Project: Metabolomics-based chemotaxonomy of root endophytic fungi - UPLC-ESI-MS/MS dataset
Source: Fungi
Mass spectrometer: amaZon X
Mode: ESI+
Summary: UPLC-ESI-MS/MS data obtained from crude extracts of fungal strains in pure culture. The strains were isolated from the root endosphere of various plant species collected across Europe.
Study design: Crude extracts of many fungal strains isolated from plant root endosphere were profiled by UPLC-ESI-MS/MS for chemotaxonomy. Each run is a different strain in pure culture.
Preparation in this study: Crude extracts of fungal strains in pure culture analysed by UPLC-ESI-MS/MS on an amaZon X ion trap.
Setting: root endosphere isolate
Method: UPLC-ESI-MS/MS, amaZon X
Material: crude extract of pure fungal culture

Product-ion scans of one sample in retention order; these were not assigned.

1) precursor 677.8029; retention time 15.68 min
323.2241 (39), 336.1520 (78), 348.0622 (27), 350.1986 (46), 463.3719 (27), 549.1515 (29), 563.2815 (100), 640.9931 (47), 659.4871 (88), 660.5746 (26)

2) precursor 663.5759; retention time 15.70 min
336.0750 (41), 449.2591 (17), 495.3040 (38), 496.2496 (16), 549.2893 (42), 551.2453 (78), 552.2943 (27), 607.3121 (100), 608.2735 (33), 661.5106 (11)

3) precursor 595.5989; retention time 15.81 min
496.1558 (31), 509.2041 (30), 535.3319 (22), 547.4453 (73), 553.4769 (19), 576.4120 (53), 577.2904 (100), 578.0344 (25), 578.3259 (55), 579.3058 (32)

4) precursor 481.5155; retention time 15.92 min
325.2037 (18), 326.2197 (3), 341.1821 (2), 353.2416 (1), 355.1982 (100), 356.2267 (22), 357.1447 (2), 423.2446 (1), 453.3056 (6), 463.2115 (1)

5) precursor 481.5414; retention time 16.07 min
239.0566 (39), 265.2132 (10), 283.1372 (57), 325.1844 (20), 355.1831 (100), 356.0819 (14), 435.3376 (10), 453.2647 (11), 465.1069 (36), 465.3983 (16)

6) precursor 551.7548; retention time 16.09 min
323.3090 (64), 343.2010 (24), 393.1377 (29), 453.2307 (19), 465.3398 (21), 530.3535 (22), 531.3771 (15), 532.3293 (19), 533.2267 (100), 534.1523 (18)

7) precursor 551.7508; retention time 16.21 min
253.0845 (25), 257.1466 (22), 295.2591 (26), 323.2249 (48), 451.2096 (24), 453.2255 (25), 465.1795 (23), 509.3416 (34), 533.1348 (100), 542.6782 (38)

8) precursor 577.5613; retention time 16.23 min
253.1607 (22), 295.1543 (42), 296.1313 (11), 405.2187 (10), 408.9722 (9), 533.2565 (20), 535.3079 (100), 536.5363 (23), 559.2519 (11), 575.3889 (26)

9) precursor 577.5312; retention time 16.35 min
253.0800 (16), 295.1423 (40), 323.0865 (17), 405.1149 (18), 447.2038 (15), 533.2775 (19), 535.3445 (100), 536.3514 (45), 559.3110 (27), 575.9767 (21)

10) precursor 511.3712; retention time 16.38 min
177.0173 (23), 239.0835 (28), 256.3226 (40), 283.1153 (100), 327.1166 (48), 449.1385 (31), 464.4937 (24), 465.3332 (30), 491.4242 (29), 495.4198 (22)

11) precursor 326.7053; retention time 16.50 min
131.0661 (4), 184.1912 (5), 186.2217 (100), 187.2051 (11), 199.1002 (6), 207.2407 (3), 230.0752 (6), 231.0445 (11), 295.0301 (4), 309.1740 (3)

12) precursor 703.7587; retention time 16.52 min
364.1478 (23), 419.1124 (100), 420.0543 (16), 549.0885 (11), 569.3619 (100), 570.3296 (55), 591.2412 (15), 644.3988 (16), 677.4911 (13), 684.3782 (11)

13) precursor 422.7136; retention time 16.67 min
134.1177 (28), 148.1353 (16), 195.0625 (5), 296.2771 (6), 322.2238 (6), 323.2131 (4), 336.2532 (100), 337.2446 (29), 350.2297 (11), 351.2302 (4)

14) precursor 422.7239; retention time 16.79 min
134.0883 (12), 148.0795 (10), 322.3254 (9), 323.1905 (3), 336.2201 (100), 337.2408 (23), 338.2845 (3), 350.2974 (13), 351.3123 (3), 364.3101 (4)

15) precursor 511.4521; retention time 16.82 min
256.2325 (72), 283.1553 (91), 284.1600 (30), 327.1478 (100), 426.1171 (32), 455.2094 (42), 465.2567 (37), 467.2484 (34), 493.1924 (42), 495.2489 (48)

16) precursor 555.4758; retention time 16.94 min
270.2830 (49), 311.1538 (33), 327.1498 (55), 359.2829 (27), 371.1883 (100), 511.2856 (91), 536.5331 (71), 537.2112 (71), 538.6166 (32), 539.3362 (69)

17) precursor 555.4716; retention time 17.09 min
283.1767 (21), 297.2717 (22), 327.1558 (68), 365.3884 (24), 371.2304 (100), 415.0997 (27), 425.3629 (22), 511.1956 (90), 539.0900 (36), 539.4749 (20)

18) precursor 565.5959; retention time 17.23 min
226.8762 (100), 275.1173 (29), 327.2214 (59), 385.2722 (39), 392.1163 (45), 407.2331 (39), 412.4296 (43), 439.3973 (32), 546.2638 (40), 548.5648 (45)

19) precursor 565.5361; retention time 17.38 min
297.1487 (40), 352.2721 (100), 410.1998 (45), 494.0532 (44), 495.2095 (41), 505.1157 (72), 523.2836 (44), 546.4768 (68), 547.2229 (69), 548.4215 (77)

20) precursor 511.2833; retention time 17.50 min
283.1513 (100), 327.1255 (71), 342.8130 (17), 373.2164 (18), 449.3575 (20), 476.0189 (19), 491.3640 (42), 492.2507 (20), 493.3565 (25), 494.3135 (30)

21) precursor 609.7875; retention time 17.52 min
268.8814 (21), 355.0051 (100), 355.9432 (25), 374.2417 (21), 409.4193 (28), 520.5636 (29), 551.4113 (21), 591.4572 (22), 592.3882 (23), 593.3070 (24)

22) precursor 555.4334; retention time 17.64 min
283.1607 (30), 311.1173 (34), 371.1250 (39), 509.2789 (33), 511.2800 (54), 513.2243 (50), 536.4829 (100), 537.1807 (58), 538.1807 (33), 539.2035 (31)

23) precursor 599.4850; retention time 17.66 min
317.1771 (29), 371.1202 (36), 406.3657 (23), 413.0846 (23), 461.3048 (35), 467.1212 (23), 555.2263 (100), 580.4888 (48), 581.4420 (28), 582.2869 (25)

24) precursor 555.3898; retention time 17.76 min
300.2900 (63), 371.1538 (58), 513.3075 (100), 530.7827 (43), 535.6912 (43), 536.3685 (75), 536.6880 (45), 537.3188 (98), 538.2306 (75), 541.9446 (43)

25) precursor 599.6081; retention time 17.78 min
261.2698 (37), 415.2372 (53), 477.0669 (53), 543.2991 (40), 555.3207 (100), 574.6563 (44), 575.4739 (82), 578.9164 (37), 580.6714 (54), 581.2850 (69)

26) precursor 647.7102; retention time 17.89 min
235.0387 (15), 291.1308 (11), 329.1326 (14), 347.1659 (14), 385.2027 (29), 386.2006 (12), 441.2657 (100), 442.2850 (24), 591.3568 (45), 592.3087 (17)

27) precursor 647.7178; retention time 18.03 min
329.1382 (18), 347.1290 (17), 385.1864 (38), 386.2103 (12), 441.2488 (100), 442.2601 (25), 591.3082 (48), 592.3474 (19), 629.3782 (10), 630.3661 (9)

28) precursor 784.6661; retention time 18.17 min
303.2728 (44), 430.1780 (45), 598.3347 (78), 666.7451 (47), 736.6390 (100), 738.1902 (46), 739.1807 (68), 741.3596 (44), 765.6498 (72), 782.6678 (66)

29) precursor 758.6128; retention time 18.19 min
478.9908 (27), 502.9300 (23), 611.2726 (24), 727.6469 (24), 738.5538 (37), 739.4573 (55), 741.4460 (40), 744.7408 (27), 755.3358 (29), 756.5804 (100)

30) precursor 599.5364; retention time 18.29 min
366.2337 (40), 467.2067 (33), 500.0867 (33), 511.1190 (47), 527.4905 (37), 529.4592 (34), 555.1978 (100), 557.3967 (29), 577.0677 (36), 589.7722 (43)

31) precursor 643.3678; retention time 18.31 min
327.1555 (37), 401.7410 (45), 459.2719 (43), 563.2227 (36), 573.7847 (63), 599.1774 (52), 608.1795 (100), 624.3729 (56), 625.1323 (65), 626.3592 (54)

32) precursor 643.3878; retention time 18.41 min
511.2447 (45), 542.6725 (57), 563.1182 (46), 584.0922 (47), 587.7092 (43), 599.1149 (100), 600.2562 (60), 623.3639 (55), 624.0624 (43), 627.0121 (56)

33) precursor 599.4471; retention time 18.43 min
516.0220 (60), 525.4513 (52), 528.8678 (83), 552.9961 (62), 555.2088 (100), 562.6792 (76), 578.1152 (54), 581.2384 (100), 585.1121 (81), 589.0980 (58)

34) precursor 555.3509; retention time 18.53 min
361.8379 (61), 455.1496 (100), 494.1967 (84), 496.1581 (77), 497.0249 (70), 518.4298 (55), 532.1989 (53), 533.7432 (73), 553.4974 (57), 555.3433 (53)

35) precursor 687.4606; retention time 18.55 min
431.0068 (57), 587.5371 (75), 620.8969 (56), 630.9810 (63), 639.5984 (55), 643.2393 (100), 644.3994 (68), 655.9602 (66), 658.6984 (58), 668.6690 (57)

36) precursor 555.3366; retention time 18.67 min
221.1917 (79), 441.0847 (64), 455.1406 (96), 473.4303 (67), 495.7082 (87), 496.9492 (90), 507.4925 (71), 521.2076 (100), 525.0997 (75), 528.8040 (71)

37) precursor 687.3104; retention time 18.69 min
549.8848 (10), 587.5198 (10), 593.9078 (8), 595.8938 (17), 610.8544 (10), 667.4545 (24), 668.3719 (12), 669.2299 (10), 678.6983 (8), 687.3157 (100)

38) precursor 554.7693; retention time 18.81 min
433.0492 (57), 455.1766 (82), 467.2692 (50), 495.6896 (62), 496.8229 (63), 502.2099 (49), 505.9160 (64), 511.2698 (66), 532.7091 (100), 552.7234 (63)

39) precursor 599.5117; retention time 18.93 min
228.8972 (38), 449.1040 (37), 496.5217 (39), 521.6162 (44), 524.7233 (56), 537.2519 (43), 555.1973 (100), 556.3042 (36), 557.9475 (43), 558.9656 (39)

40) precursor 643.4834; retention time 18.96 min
369.0221 (50), 449.2328 (46), 581.0293 (84), 592.3984 (64), 597.9694 (100), 598.8690 (53), 599.1937 (48), 599.8749 (54), 616.4208 (52), 624.5205 (52)

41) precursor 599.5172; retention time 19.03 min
301.2252 (35), 485.3657 (23), 513.5845 (24), 526.5317 (36), 546.9932 (24), 555.2565 (100), 559.5220 (26), 574.1162 (24), 579.8209 (23), 582.0219 (32)

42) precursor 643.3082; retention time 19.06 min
195.9904 (31), 214.0844 (42), 429.2709 (18), 493.2726 (69), 552.8350 (21), 594.2506 (26), 594.8495 (21), 598.0847 (78), 624.1476 (100), 635.0029 (76)

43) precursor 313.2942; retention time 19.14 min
109.1002 (100), 165.1782 (72), 221.2036 (54), 231.0220 (45), 238.7422 (84), 239.1500 (44), 257.0530 (67), 257.2649 (56), 296.2402 (67), 296.7301 (57)

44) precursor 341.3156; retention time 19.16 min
103.1333 (64), 137.0844 (44), 140.0221 (37), 157.0527 (43), 163.1780 (41), 247.1263 (78), 249.1783 (40), 265.1545 (42), 267.3346 (62), 322.1259 (100)

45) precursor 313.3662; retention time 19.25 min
109.0668 (100), 125.0691 (33), 137.0938 (60), 151.0215 (42), 165.0841 (32), 187.0527 (33), 257.1710 (95), 275.0219 (34), 278.2097 (37), 294.9907 (57)

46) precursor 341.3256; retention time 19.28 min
123.0840 (63), 125.1175 (28), 151.1418 (39), 177.2093 (34), 247.1509 (57), 265.1964 (76), 283.1933 (27), 285.3316 (100), 299.9597 (50), 339.2696 (38)
